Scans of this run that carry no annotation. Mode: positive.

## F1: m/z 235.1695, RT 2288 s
57.0710,5%|71.0866,3%|128.9541,15%|144.9938,4%|179.1073,7%|212.8433,4%|214.0478,4%|235.1700,100%

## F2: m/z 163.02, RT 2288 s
67.0333,5%|105.0344,30%|139.0194,9%|163.0186,100%

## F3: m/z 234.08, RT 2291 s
88.0225,8%|112.0741,15%|128.9544,31%|144.9935,100%|234.0769,87%

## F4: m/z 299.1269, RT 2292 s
55.9085,3%|56.9124,3%|57.0711,4%|87.0062,4%|130.9391,48%|153.0142,10%|167.1854,4%|187.0019,100%|212.8351,7%|222.7642,4%|231.1734,4%|243.0642,16%

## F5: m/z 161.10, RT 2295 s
51.4569,5%|51.6314,5%|53.2076,7%|54.4082,6%|63.5252,6%|65.4945,6%|78.8605,8%|119.0199,27%|133.1016,10%|161.0967,100%

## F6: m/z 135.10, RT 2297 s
92.0288,38%|93.0708,57%|98.9762,41%|107.0864,100%|116.9867,50%

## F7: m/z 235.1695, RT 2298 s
57.0709,5%|108.1244,3%|128.9543,17%|179.1063,6%|226.7446,3%|235.1701,100%

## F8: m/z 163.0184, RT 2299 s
105.0341,40%|117.0704,5%|163.0190,100%

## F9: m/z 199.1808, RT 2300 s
52.9124,3%|55.0555,3%|69.0709,30%|74.0975,100%|95.0611,13%|100.0766,40%|111.1177,40%|117.1024,5%|154.1344,7%|193.7901,4%|199.1816,81%

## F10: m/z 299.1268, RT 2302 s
54.8926,4%|58.9739,5%|88.1236,5%|130.9386,35%|161.7944,5%|176.1427,5%|187.0019,100%|243.0641,23%|261.8264,5%

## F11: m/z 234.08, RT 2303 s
62.0115,8%|88.0228,15%|98.9006,7%|112.0744,11%|128.9541,51%|144.9934,76%|160.1967,8%|234.0772,100%

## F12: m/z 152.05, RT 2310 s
58.0663,15%|59.0742,20%|61.8991,1%|107.0862,3%|152.0478,100%

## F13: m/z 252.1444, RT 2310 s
64.0971,3%|98.9851,43%|104.1078,40%|132.1022,5%|252.1448,100%

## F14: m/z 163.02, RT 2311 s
65.9849,6%|105.0343,41%|139.0191,11%|163.0186,100%

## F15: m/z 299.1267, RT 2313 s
58.9569,5%|72.9620,5%|115.1468,5%|130.9393,55%|153.0134,7%|187.0017,100%|243.0655,11%|248.1561,6%

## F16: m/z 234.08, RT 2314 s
56.9193,6%|69.9962,6%|107.9024,6%|112.0739,10%|128.9541,47%|144.9937,76%|234.0779,100%

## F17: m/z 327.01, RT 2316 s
55.9234,4%|98.9850,100%|174.9930,54%|198.2409,5%|251.0009,21%

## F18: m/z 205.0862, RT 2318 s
57.0710,12%|116.0532,13%|149.0238,100%|188.8577,4%

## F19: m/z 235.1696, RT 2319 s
57.0709,7%|76.9296,3%|128.9539,12%|144.9934,6%|192.0273,3%|235.1702,100%

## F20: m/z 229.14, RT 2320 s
50.0777,38%|55.0552,84%|64.9156,40%|81.9879,41%|83.0866,100%|111.0450,97%|129.0552,66%

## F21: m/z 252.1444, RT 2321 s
98.9850,48%|102.9568,4%|104.1077,44%|167.9714,4%|178.8902,4%|252.1446,100%

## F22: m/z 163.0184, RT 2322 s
51.0792,5%|54.9559,5%|73.0514,6%|77.9026,6%|105.0346,35%|109.8727,8%|139.0187,12%|163.0190,100%

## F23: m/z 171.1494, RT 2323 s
72.0455,27%|83.0863,6%|89.0719,54%|171.1498,100%

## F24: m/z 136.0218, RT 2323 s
67.0746,3%|79.0548,5%|91.0554,3%|93.0708,3%|136.0221,100%

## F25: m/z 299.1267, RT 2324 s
50.9506,3%|57.0711,7%|130.9393,49%|165.8979,5%|187.0018,100%|243.0640,22%

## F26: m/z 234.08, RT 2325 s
82.1026,8%|112.0736,31%|128.9539,49%|137.0617,9%|144.9935,88%|179.1064,9%|205.1235,9%|234.0771,100%

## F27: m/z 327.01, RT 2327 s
86.9176,5%|88.0227,4%|98.9851,100%|174.9925,60%|251.0006,24%|298.1693,5%

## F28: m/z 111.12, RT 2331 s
55.0554,38%|69.0709,100%|83.0615,8%|83.0866,6%

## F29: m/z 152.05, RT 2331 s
58.0663,15%|59.0740,22%|102.0766,2%|119.0863,2%|152.0477,100%

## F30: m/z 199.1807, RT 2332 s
69.0709,37%|74.0974,100%|95.0611,7%|100.0765,33%|111.1175,32%|117.0776,3%|154.1352,4%|199.1814,71%

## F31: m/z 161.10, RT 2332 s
60.0690,5%|69.9969,7%|119.0198,34%|133.0650,9%|134.1170,7%|161.0966,100%

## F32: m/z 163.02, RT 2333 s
58.9932,5%|105.0342,32%|139.0184,7%|163.0187,100%

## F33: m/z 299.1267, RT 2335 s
57.0710,5%|79.9280,4%|103.0555,5%|130.9389,50%|178.0290,5%|187.0016,100%|187.9546,5%|243.0650,11%

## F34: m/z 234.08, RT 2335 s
70.9550,7%|85.1171,8%|90.8710,7%|90.8964,8%|112.0742,38%|122.9049,7%|128.9542,43%|144.9935,70%|212.8441,10%|234.0763,100%

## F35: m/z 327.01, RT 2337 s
98.9850,100%|151.0702,3%|172.8186,4%|174.9926,42%|251.0001,14%

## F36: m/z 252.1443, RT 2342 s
59.0504,4%|98.9851,51%|104.1077,44%|132.1030,5%|252.1443,100%

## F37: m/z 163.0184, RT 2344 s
73.0770,6%|105.0342,39%|121.0077,7%|163.0191,100%

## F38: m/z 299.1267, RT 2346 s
70.9978,4%|73.9684,3%|91.0302,4%|128.9092,4%|130.9389,39%|153.0134,5%|177.7906,4%|187.0019,100%|243.0646,23%

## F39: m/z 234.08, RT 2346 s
76.0216,7%|88.0228,8%|112.0740,13%|128.9538,54%|144.9936,87%|152.0014,7%|155.9173,6%|179.1076,9%|234.0772,100%

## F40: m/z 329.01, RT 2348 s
57.9649,3%|77.0860,3%|98.9849,100%|174.9924,29%|176.9900,16%|212.8356,5%|252.9975,7%

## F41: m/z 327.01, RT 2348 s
69.0020,3%|98.9849,100%|100.0374,4%|174.9926,48%|178.0223,4%|234.0675,4%|251.0018,18%

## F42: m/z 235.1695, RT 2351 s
57.0710,5%|128.9542,14%|144.9934,4%|179.1069,4%|235.1701,100%

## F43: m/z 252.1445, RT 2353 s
59.0503,4%|76.0575,3%|85.9904,4%|98.9850,48%|104.1078,50%|124.1377,4%|134.9295,4%|147.8493,4%|252.1443,100%

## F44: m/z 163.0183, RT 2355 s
90.0754,6%|105.0342,33%|121.0659,7%|163.0191,100%

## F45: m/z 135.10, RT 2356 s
53.9871,45%|78.0287,58%|98.9766,72%|107.0863,100%

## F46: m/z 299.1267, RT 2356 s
50.9981,3%|60.9081,3%|130.9393,44%|153.0135,5%|187.0017,100%|243.0643,16%

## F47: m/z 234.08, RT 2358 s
52.9838,6%|88.0228,8%|112.0741,27%|127.9062,8%|128.9536,54%|144.9935,79%|179.1078,9%|205.1222,9%|234.0774,100%

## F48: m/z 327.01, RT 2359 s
77.9618,4%|98.9850,100%|174.9927,42%|251.0005,15%

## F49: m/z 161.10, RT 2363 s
88.0767,7%|119.0197,32%|120.1084,6%|133.0652,12%|161.0966,100%

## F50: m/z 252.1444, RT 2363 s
73.0610,3%|98.9851,44%|104.1076,37%|118.8662,3%|252.1446,100%

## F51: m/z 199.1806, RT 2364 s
69.0708,32%|72.0459,4%|74.0975,100%|95.0611,4%|100.0763,31%|111.1176,34%|146.9991,3%|154.1339,7%|175.0663,4%|199.1815,74%

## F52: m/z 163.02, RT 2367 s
56.0840,4%|105.0342,28%|107.0717,5%|131.0965,4%|139.0187,10%|156.8129,5%|163.0188,100%

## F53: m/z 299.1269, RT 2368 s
94.8926,5%|112.1015,4%|130.9393,50%|153.0146,8%|187.0017,100%|243.0642,11%|254.8806,5%

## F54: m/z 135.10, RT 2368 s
73.0659,83%|93.0703,66%|107.0864,100%

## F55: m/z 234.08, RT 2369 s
55.9255,5%|84.9523,5%|112.0738,12%|128.9541,38%|144.9935,75%|234.0775,100%

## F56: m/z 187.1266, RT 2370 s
83.0865,13%|88.0225,100%|130.9392,5%|142.0691,4%|187.1272,86%

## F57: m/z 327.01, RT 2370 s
59.0464,3%|67.0641,4%|68.9324,4%|98.9850,100%|174.9925,56%|212.8361,4%|251.0011,18%|312.7237,4%

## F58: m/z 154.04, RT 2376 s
58.0663,28%|59.0741,100%|60.0774,20%|69.0711,26%|109.1017,33%|131.9613,27%|149.9728,95%

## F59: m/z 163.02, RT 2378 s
61.0736,4%|63.8899,4%|75.8943,6%|105.0343,29%|138.0789,6%|139.0191,7%|163.0188,100%

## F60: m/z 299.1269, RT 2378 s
126.1508,4%|130.9392,34%|187.0021,100%|242.9235,5%|243.0646,10%

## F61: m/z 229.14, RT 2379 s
55.0553,42%|69.9928,36%|83.0866,100%|129.0558,67%|184.9371,41%

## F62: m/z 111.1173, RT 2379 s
53.0033,5%|55.0553,26%|69.0710,100%|83.0613,6%

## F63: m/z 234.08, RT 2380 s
88.0223,16%|112.0741,18%|128.9547,21%|144.9931,91%|234.0764,100%

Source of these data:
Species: Sphingomonas_sp
Acquired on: Q Exactive
Preparation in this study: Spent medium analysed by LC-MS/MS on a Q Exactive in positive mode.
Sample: treatment: bacterial isolate incubation in plant exudates; method: Q Exactive, positive mode, LC-MS/MS; strain: URHD0057; material: spent medium
Title: Avena isolates exudates uptake
MassIVE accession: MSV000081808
